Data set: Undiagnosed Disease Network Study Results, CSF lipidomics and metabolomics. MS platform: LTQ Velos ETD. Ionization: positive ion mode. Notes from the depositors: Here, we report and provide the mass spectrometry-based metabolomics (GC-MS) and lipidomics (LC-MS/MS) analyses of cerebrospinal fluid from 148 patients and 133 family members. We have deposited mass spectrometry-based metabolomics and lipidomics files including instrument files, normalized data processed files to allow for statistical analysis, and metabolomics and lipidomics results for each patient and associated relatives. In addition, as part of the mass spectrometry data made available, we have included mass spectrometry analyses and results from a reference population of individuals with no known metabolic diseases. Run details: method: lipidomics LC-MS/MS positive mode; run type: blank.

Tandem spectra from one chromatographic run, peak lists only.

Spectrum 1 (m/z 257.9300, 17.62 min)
strong (>30%): 241.199 240.172
medium (5-30%): 239.299 216.081 212.230 182.106 199.046 137.132 211.263 223.155 171.200 70.060 158.076 229.167

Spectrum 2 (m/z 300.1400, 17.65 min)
strong (>30%): 300.144 283.140 282.189
medium (5-30%): 241.171 212.045 182.199 256.188 165.844 168.140
weak (<5%): 208.067 258.148 255.177 191.217 114.085

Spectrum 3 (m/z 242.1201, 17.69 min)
strong (>30%): 225.118 182.062 224.173 182.881
medium (5-30%): 169.018 81.054 200.089 200.901 168.065 222.863 106.124 142.090 122.983 196.049

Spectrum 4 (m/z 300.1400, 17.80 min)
strong (>30%): 283.213 240.040 282.138
medium (5-30%): 168.128 212.189 268.299 199.950 111.005 206.857 243.204 178.994 140.101 223.198 241.810

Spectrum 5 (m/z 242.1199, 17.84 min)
strong (>30%): 224.207 182.161 225.156
medium (5-30%): 183.118 185.191 200.232 169.102 199.165 208.200 168.125 80.995 121.090 222.224 107.853

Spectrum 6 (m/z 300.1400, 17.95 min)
strong (>30%): 282.291 283.259 240.011 226.987
medium (5-30%): 128.170 241.137 254.228 212.183 256.031 259.042 137.061 228.201 283.878 201.166

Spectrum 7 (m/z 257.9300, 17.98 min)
strong (>30%): 241.195
medium (5-30%): 198.170 239.179 229.217 223.008 173.129 216.152 216.799 215.221 222.146 171.199 131.063 197.169 103.099

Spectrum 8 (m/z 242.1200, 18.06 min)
strong (>30%): 224.119 225.190 182.193 200.064
medium (5-30%): 214.108 183.022 104.136 137.055 196.101 168.151 199.081 166.124 106.013 162.132

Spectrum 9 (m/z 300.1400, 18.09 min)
strong (>30%): 283.218 282.314 240.145
medium (5-30%): 236.165 239.155 241.215 259.061 223.168 152.987 123.085 242.068 149.095 211.050 199.170

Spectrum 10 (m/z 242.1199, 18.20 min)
strong (>30%): 182.071 225.257 224.219 196.190
medium (5-30%): 200.223 197.066 111.099 214.273 215.037 157.951 183.068 195.125 181.235 122.063

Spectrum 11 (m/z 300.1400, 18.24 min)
strong (>30%): 282.161 283.201 258.194
medium (5-30%): 241.117 167.904 265.307 271.178 112.090 74.086 114.012 215.041 97.132 152.035 136.928

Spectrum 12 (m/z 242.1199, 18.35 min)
strong (>30%): 224.215 182.118 225.181
medium (5-30%): 142.031 205.253 183.183 223.050 81.024 184.021 196.118 184.897 111.081 178.137 200.065
